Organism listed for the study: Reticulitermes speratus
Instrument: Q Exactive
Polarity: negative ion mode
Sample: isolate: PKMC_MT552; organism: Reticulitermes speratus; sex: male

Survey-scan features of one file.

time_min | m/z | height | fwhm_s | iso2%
2.59 | 573.789 | 4.4e4 | 14 | -
2.59 | 356.831 | 3.9e4 | 33 | -
2.59 | 398.839 | 2.6e4 | 10 | -
2.59 | 383.880 | 2.1e4 | 26 | -
2.59 | 379.866 | 2.0e4 | 68 | -
2.59 | 519.778 | 1.9e4 | 21 | -
2.59 | 295.914 | 1.9e4 | 19 | -
2.59 | 497.790 | 1.8e4 | 13 | -
2.59 | 427.885 | 1.6e4 | 26 | -
2.59 | 260.983 | 1.5e4 | 50 | -
2.62 | 227.894 | 4.4e4 | 54 | -
2.62 | 504.803 | 2.8e4 | 54 | -
2.62 | 458.861 | 2.7e4 | 46 | -
2.62 | 325.906 | 2.7e4 | 49 | -
2.62 | 338.875 | 2.4e4 | 10 | -
2.62 | 437.848 | 1.7e4 | 19 | -
2.66 | 350.858 | 3.5e4 | 50 | -
2.66 | 378.918 | 3.3e4 | 49 | -
2.66 | 475.849 | 2.4e4 | 54 | -
2.66 | 435.894 | 2.4e4 | 33 | -
2.66 | 369.860 | 2.3e4 | 29 | -
2.66 | 359.974 | 2.3e4 | 34 | -
2.66 | 316.947 | 2.0e4 | 47 | -
2.66 | 455.881 | 1.8e4 | 26 | -
2.66 | 317.880 | 1.8e4 | 21 | -
2.66 | 522.777 | 1.6e4 | 19 | -
2.66 | 539.822 | 1.6e4 | 11 | -
2.66 | 290.010 | 1.5e4 | 31 | -
2.70 | 521.812 | 4.1e4 | 26 | -
2.70 | 533.774 | 3.8e4 | 26 | -
2.70 | 445.831 | 3.2e4 | 24 | -
2.70 | 453.858 | 3.1e4 | 50 | -
2.70 | 309.921 | 2.6e4 | 33 | -
2.70 | 376.923 | 2.3e4 | 17 | -
2.70 | 402.926 | 2.0e4 | 47 | -
2.70 | 444.910 | 2.0e4 | 49 | -
2.70 | 365.911 | 1.9e4 | 28 | -
2.74 | 431.879 | 2.5e4 | 30 | -
2.74 | 284.950 | 2.2e4 | 37 | -
2.74 | 262.015 | 1.8e4 | 52 | -
2.74 | 265.851 | 1.7e4 | 31 | -
2.74 | 297.901 | 1.6e4 | 39 | -
2.78 | 337.916 | 4.0e4 | 31 | -
2.78 | 508.798 | 2.9e4 | 19 | -
2.78 | 374.847 | 2.8e4 | 19 | -
2.78 | 404.919 | 2.3e4 | 31 | -
2.78 | 291.911 | 1.9e4 | 42 | -
2.78 | 442.834 | 1.5e4 | 17 | -
2.81 | 396.891 | 3.5e4 | 30 | -
2.81 | 376.891 | 3.5e4 | 31 | -
2.81 | 359.898 | 3.3e4 | 33 | -
2.81 | 515.121 | 3.1e4 | 9 | -
2.81 | 581.114 | 2.9e4 | 9 | -
2.81 | 353.864 | 2.0e4 | 49 | -
2.81 | 382.885 | 1.8e4 | 56 | -
2.81 | 439.837 | 1.7e4 | 34 | -
2.81 | 337.952 | 1.7e4 | 41 | -
2.81 | 291.029 | 1.6e4 | 27 | -
2.81 | 244.972 | 1.6e4 | 25 | -
2.85 | 248.960 | 3.3e4 | 41 | -
2.85 | 521.845 | 2.9e4 | 41 | -
2.85 | 344.865 | 2.3e4 | 29 | -
2.85 | 609.108 | 2.3e4 | 8 | -
2.85 | 275.906 | 2.1e4 | 41 | -
2.85 | 231.871 | 2.1e4 | 206 | -
2.85 | 556.815 | 2.0e4 | 29 | -
2.85 | 447.827 | 1.9e4 | 18 | -
2.85 | 360.881 | 1.8e4 | 35 | -
2.85 | 330.899 | 1.8e4 | 23 | -
2.85 | 313.872 | 1.6e4 | 26 | -
2.85 | 457.835 | 1.6e4 | 18 | -
2.87 | 391.871 | 3.6e4 | 24 | -
2.87 | 511.818 | 3.1e4 | 62 | -
2.87 | 517.832 | 3.0e4 | 38 | -
2.87 | 439.888 | 3.0e4 | 100 | -
2.87 | 480.989 | 2.3e4 | 18 | -
2.87 | 260.932 | 1.8e4 | 49 | -
2.87 | 409.880 | 1.8e4 | 42 | -
2.87 | 296.998 | 1.7e4 | 44 | -
2.87 | 330.885 | 1.6e4 | 32 | -
2.90 | 354.061 | 2.3e4 | 23 | -
2.90 | 299.882 | 2.2e4 | 41 | -
2.90 | 416.878 | 2.1e4 | 67 | -
2.90 | 345.893 | 2.0e4 | 29 | -
2.90 | 478.847 | 1.9e4 | 26 | -
2.90 | 277.877 | 1.8e4 | 52 | -
2.93 | 534.783 | 2.3e4 | 43 | -
2.93 | 276.995 | 2.3e4 | 66 | -
2.93 | 586.818 | 2.2e4 | 11 | -
2.93 | 460.857 | 1.6e4 | 16 | -
2.97 | 417.854 | 3.8e4 | 57 | -
2.97 | 342.947 | 3.5e4 | 115 | -
3.01 | 505.828 | 2.6e4 | 16 | -
3.05 | 492.805 | 2.5e4 | 21 | -
3.09 | 381.858 | 2.6e4 | 126 | -
3.09 | 462.880 | 2.5e4 | 64 | -
3.09 | 451.843 | 1.7e4 | 32 | -
3.09 | 307.937 | 1.7e4 | 24 | -
3.09 | 418.912 | 1.5e4 | 20 | -
3.12 | 459.837 | 2.5e4 | 57 | -
